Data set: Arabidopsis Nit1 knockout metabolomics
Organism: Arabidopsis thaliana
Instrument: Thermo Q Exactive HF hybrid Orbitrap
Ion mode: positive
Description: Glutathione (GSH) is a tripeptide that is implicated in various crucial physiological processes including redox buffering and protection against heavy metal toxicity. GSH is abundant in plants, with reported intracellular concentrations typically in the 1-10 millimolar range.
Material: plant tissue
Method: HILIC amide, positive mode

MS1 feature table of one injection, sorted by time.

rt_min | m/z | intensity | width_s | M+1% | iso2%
2.04 | 121.1013 | 1.7e6 | 7 | 15 | -
2.06 | 107.0856 | 3.6e6 | 2 | 10 | -
2.06 | 100.0758 | 9.0e6 | 3 | - | -
2.09 | 107.0856 | 3.5e6 | 3 | - | -
2.09 | 135.0805 | 1.8e6 | 7 | 10 | -
2.09 | 280.1393 | 1.5e6 | 6 | 12 | -
2.09 | 101.0598 | 1.1e6 | 6 | - | -
2.09 | 136.0618 | 5.0e6 | 2 | - | -
2.09 | 409.1627 | 3.0e6 | 3 | 19 | -
2.09 | 393.1887 | 2.5e6 | 3 | 22 | -
2.09 | 149.1326 | 2.3e6 | 5 | 13 | -
2.09 | 86.0601 | 2.0e6 | 2 | - | -
2.09 | 416.2645 | 1.4e6 | 4 | 26 | -
2.09 | 404.1558 | 1.1e6 | 11 | 21 | -
2.10 | 155.1543 | 2.0e6 | 3 | - | -
2.11 | 146.0813 | 2.3e6 | 5 | - | -
2.11 | 74.5225 | 1.4e6 | 4 | - | -
2.11 | 142.9998 | 2.0e6 | 4 | - | -
2.12 | 103.9556 | 2.1e6 | 5 | - | -
2.12 | 195.0622 | 2.0e6 | 4 | - | -
2.12 | 121.9663 | 1.6e6 | 5 | - | -
2.13 | 366.2126 | 7.5e6 | 7 | 17 | -
2.13 | 438.0939 | 2.5e6 | 4 | 16 | 10
2.14 | 376.1970 | 4.1e6 | 5 | 19 | -
2.14 | 319.1503 | 4.0e6 | 4 | 15 | -
2.14 | 268.1394 | 3.6e6 | 4 | 13 | -
2.14 | 197.1174 | 3.2e6 | 5 | 13 | -
2.14 | 130.0500 | 2.5e6 | 14 | - | -
2.14 | 350.2178 | 2.1e6 | 5 | 18 | -
2.14 | 187.1331 | 1.9e6 | 5 | 12 | -
2.14 | 169.1225 | 1.4e6 | 6 | - | -
2.14 | 110.9934 | 1.3e6 | 7 | - | -
2.14 | 90.0551 | 1.3e6 | 8 | - | -
2.14 | 266.1601 | 1.3e6 | 4 | - | -
2.14 | 338.1812 | 1.2e6 | 7 | 16 | -
2.14 | 250.0937 | 1.2e6 | 5 | - | -
2.15 | 220.0819 | 2.0e6 | 4 | - | -
2.17 | 173.0712 | 6.3e6 | 4 | - | -
2.17 | 170.1177 | 6.2e6 | 34 | 11 | -
2.17 | 431.3928 | 4.6e6 | 5 | 31 | 4
2.17 | 175.1484 | 3.4e6 | 6 | - | -
2.17 | 188.1283 | 3.4e6 | 26 | 8 | -
2.17 | 157.0973 | 2.0e6 | 5 | - | -
2.17 | 102.0551 | 1.9e6 | 1 | - | -
2.17 | 533.2423 | 1.8e6 | 5 | 30 | -
2.17 | 535.1816 | 1.6e6 | 7 | 26 | -
2.17 | 385.1861 | 1.4e6 | 10 | - | -
2.17 | 193.1589 | 1.2e6 | 6 | 19 | -
2.20 | 288.1446 | 9.3e6 | 5 | - | -
2.20 | 184.0607 | 2.5e6 | 13 | - | -
2.20 | 91.0544 | 2.0e6 | 6 | 7 | -
2.20 | 139.0755 | 1.1e6 | 7 | - | -
2.22 | 418.2077 | 6.9e6 | 6 | 20 | 3
2.22 | 239.1281 | 3.5e6 | 6 | 14 | -
2.22 | 345.1450 | 2.0e6 | 6 | - | -
2.22 | 528.2811 | 1.7e6 | 9 | 34 | -
2.22 | 289.1479 | 1.2e6 | 5 | - | -
2.22 | 363.1559 | 1.1e6 | 5 | - | -
2.24 | 223.1332 | 6.4e6 | 6 | - | -
2.24 | 103.0578 | 6.3e6 | 2 | - | -
2.24 | 402.2128 | 1.5e6 | 6 | 19 | -
2.24 | 205.1226 | 1.2e6 | 6 | - | -
2.26 | 127.0504 | 8.8e6 | 5 | 5 | -
2.26 | 403.3616 | 5.2e6 | 5 | 25 | -
2.26 | 130.0500 | 3.4e6 | 7 | - | -
2.26 | 283.1197 | 2.4e6 | 10 | - | -
2.26 | 362.1450 | 1.9e6 | 6 | - | -
2.26 | 121.0683 | 1.9e6 | 4 | - | -
2.26 | 316.2122 | 1.6e6 | 3 | 17 | -
2.26 | 183.0654 | 1.5e6 | 7 | 10 | -
2.26 | 332.1707 | 1.1e6 | 6 | 18 | -
2.26 | 243.0977 | 1.1e6 | 5 | - | -
2.29 | 130.1592 | 6.1e6 | 7 | 9 | -
2.29 | 282.1551 | 2.7e6 | 8 | 15 | -
2.29 | 116.1436 | 1.7e6 | 2 | - | -
2.30 | 129.1023 | 2.9e6 | 14 | 8 | -
2.30 | 206.0663 | 1.3e6 | 9 | - | -
2.30 | 145.0497 | 1.4e6 | 8 | - | -
2.30 | 122.0966 | 1.3e6 | 14 | - | -
2.30 | 207.1786 | 1.2e6 | 2 | - | -
2.31 | 130.0501 | 3.5e6 | 3 | - | -
2.31 | 368.0838 | 2.0e6 | 5 | - | -
2.31 | 186.0764 | 1.2e6 | 8 | - | -
2.32 | 266.1602 | 2.9e6 | 5 | 11 | -
2.32 | 310.1654 | 2.8e6 | 3 | 19 | -
2.33 | 316.2123 | 2.3e6 | 3 | 15 | -
2.34 | 119.1068 | 6.0e6 | 2 | 7 | -
2.34 | 170.0813 | 1.5e6 | 5 | - | -
2.35 | 381.1145 | 7.0e6 | 13 | 14 | -
2.35 | 346.0773 | 6.0e6 | 9 | 16 | 3
2.35 | 328.0667 | 3.2e6 | 7 | 15 | -
2.35 | 388.2005 | 2.3e6 | 5 | 21 | -
2.35 | 189.0396 | 2.0e6 | 22 | 7 | -
2.35 | 322.1864 | 1.6e6 | 5 | 14 | -
2.35 | 290.0696 | 1.4e6 | 8 | 13 | -
2.35 | 188.0919 | 1.2e6 | 13 | - | -
2.35 | 782.5692 | 1.2e6 | 17 | - | -
2.36 | 281.1598 | 8.2e6 | 5 | 13 | -
2.36 | 119.1068 | 6.4e6 | 3 | 6 | -
2.36 | 375.3301 | 6.0e6 | 4 | 23 | -
2.36 | 120.0445 | 2.0e6 | 6 | 8 | -
2.36 | 138.0551 | 1.1e6 | 5 | - | -
2.37 | 130.0500 | 3.8e6 | 3 | - | -
2.37 | 146.0603 | 1.2e6 | 7 | - | -
2.37 | 122.0965 | 1.2e6 | 27 | 11 | -
2.39 | 284.1496 | 1.2e6 | 3 | - | -
2.39 | 221.1175 | 2.1e6 | 6 | - | -
2.39 | 149.1367 | 1.7e6 | 3 | - | -
2.42 | 292.1030 | 3.2e6 | 5 | 13 | -
2.42 | 342.2127 | 3.0e6 | 5 | 16 | -
2.42 | 254.1389 | 2.7e6 | 2 | 11 | -
2.42 | 175.1483 | 2.0e6 | 6 | 13 | -
2.43 | 316.1394 | 1.6e6 | 9 | 18 | -
2.43 | 137.0962 | 1.5e6 | 3 | - | -
2.44 | 164.0741 | 2.7e6 | 3 | - | -
2.44 | 144.1385 | 1.9e6 | 5 | 10 | -
2.44 | 119.0526 | 1.2e6 | 1 | - | -
2.45 | 100.0758 | 8.2e6 | 10 | - | -
2.45 | 239.0916 | 5.4e6 | 5 | 13 | -
2.45 | 116.0707 | 4.5e6 | 9 | - | -
2.45 | 179.1432 | 2.8e6 | 5 | 14 | -
2.45 | 101.0598 | 1.6e6 | 2 | - | -
2.46 | 133.1012 | 3.5e6 | 5 | 11 | -
2.47 | 257.1022 | 1.8e6 | 5 | 15 | -
2.47 | 376.1969 | 1.3e6 | 14 | 17 | -
2.48 | 271.1655 | 7.2e6 | 19 | 14 | -
2.48 | 242.0873 | 4.7e6 | 33 | - | -
2.48 | 130.0500 | 4.7e6 | 10 | - | -
2.48 | 284.1131 | 3.4e6 | 7 | 15 | -
2.48 | 442.1711 | 3.3e6 | 7 | - | -
2.48 | 101.0599 | 3.0e6 | 2 | - | -
2.48 | 207.0766 | 2.6e6 | 6 | 14 | -
2.48 | 103.1313 | 2.0e6 | 6 | - | -
2.48 | 780.5538 | 1.9e6 | 20 | - | -
2.48 | 203.1579 | 1.9e6 | 2 | 15 | -
2.48 | 155.0703 | 1.4e6 | 5 | - | -
2.48 | 205.1225 | 1.3e6 | 8 | - | -
2.48 | 166.0576 | 1.1e6 | 3 | - | -
2.48 | 128.1434 | 3.3e6 | 2 | - | -
2.51 | 302.1600 | 1.5e6 | 8 | - | -
2.51 | 458.2177 | 1.1e6 | 3 | 27 | -
2.51 | 161.1108 | 4.5e6 | 2 | - | -
2.52 | 103.4001 | 1.1e6 | 3 | - | -
2.52 | 100.8783 | 1.1e6 | 3 | - | -
2.53 | 146.1177 | 2.1e6 | 3 | 9 | -
2.55 | 88.0758 | 3.3e6 | 4 | - | -
2.55 | 268.1393 | 1.1e6 | 9 | - | -
2.56 | 302.1237 | 8.2e6 | 6 | 13 | -
2.56 | 189.1276 | 5.3e6 | 5 | 17 | -
2.56 | 197.1174 | 4.9e6 | 13 | 12 | -
2.56 | 279.1272 | 4.2e6 | 5 | 13 | -
2.56 | 81.0336 | 4.2e6 | 3 | 7 | -
2.56 | 183.1382 | 3.4e6 | 7 | - | -
2.56 | 180.0868 | 3.1e6 | 7 | 10 | -
2.56 | 107.0856 | 3.0e6 | 7 | - | -
2.56 | 234.1338 | 2.7e6 | 7 | 9 | -
2.56 | 149.0963 | 2.5e6 | 5 | - | -
2.56 | 123.0805 | 2.2e6 | 7 | - | -
2.56 | 341.1711 | 2.1e6 | 7 | 19 | -
2.56 | 285.0972 | 2.1e6 | 6 | 12 | -
2.56 | 369.1912 | 1.5e6 | 7 | 25 | -
2.56 | 432.2595 | 1.1e6 | 7 | - | -
2.57 | 167.1068 | 1.7e6 | 8 | - | -
2.58 | 192.0657 | 7.5e6 | 7 | - | -
2.58 | 147.1169 | 2.4e6 | 5 | 11 | -
2.58 | 121.1013 | 1.3e6 | 8 | - | -
2.58 | 425.1575 | 1.1e6 | 10 | 22 | -
2.59 | 165.1276 | 5.5e6 | 6 | 13 | -
2.59 | 127.0503 | 2.4e6 | 7 | - | -
2.59 | 178.0898 | 2.1e6 | 5 | 9 | -
2.59 | 299.0526 | 1.4e6 | 5 | - | -
2.60 | 81.0336 | 4.2e6 | 3 | - | -
2.60 | 223.1331 | 8.3e6 | 7 | 15 | -
2.60 | 147.0476 | 6.2e6 | 4 | - | -
2.60 | 130.0500 | 5.5e6 | 5 | - | -
2.60 | 237.1124 | 3.8e6 | 6 | 14 | -
2.60 | 298.0561 | 2.1e6 | 4 | - | -
2.60 | 758.5694 | 1.6e6 | 7 | 39 | 19
2.60 | 190.1075 | 1.3e6 | 5 | - | -
2.60 | 221.1175 | 1.3e6 | 7 | 22 | -
2.60 | 266.1600 | 1.1e6 | 6 | - | -
2.61 | 116.0707 | 4.3e6 | 11 | - | -
2.62 | 191.1432 | 9.3e6 | 5 | 14 | -
2.62 | 369.1184 | 8.8e6 | 7 | 17 | 4
2.62 | 144.9823 | 8.1e6 | 10 | - | -
2.62 | 371.2068 | 6.5e6 | 6 | 24 | -
2.62 | 359.1704 | 5.7e6 | 6 | 18 | -
2.62 | 133.1013 | 5.5e6 | 5 | 14 | -
2.62 | 364.0878 | 4.7e6 | 7 | 14 | -
2.62 | 137.0962 | 4.0e6 | 4 | 7 | -
2.62 | 262.0713 | 3.5e6 | 7 | 12 | -
2.62 | 756.5542 | 2.2e6 | 10 | 51 | -
2.62 | 127.0503 | 1.9e6 | 2 | 17 | -
2.62 | 239.1281 | 1.9e6 | 7 | 17 | -
2.62 | 778.5387 | 1.9e6 | 12 | - | -
2.62 | 385.1861 | 1.8e6 | 6 | 18 | -
2.62 | 347.0612 | 1.5e6 | 7 | 17 | -
2.62 | 188.0919 | 1.4e6 | 7 | - | -
2.62 | 526.2653 | 1.4e6 | 6 | - | -
2.62 | 186.0763 | 1.2e6 | 6 | - | -
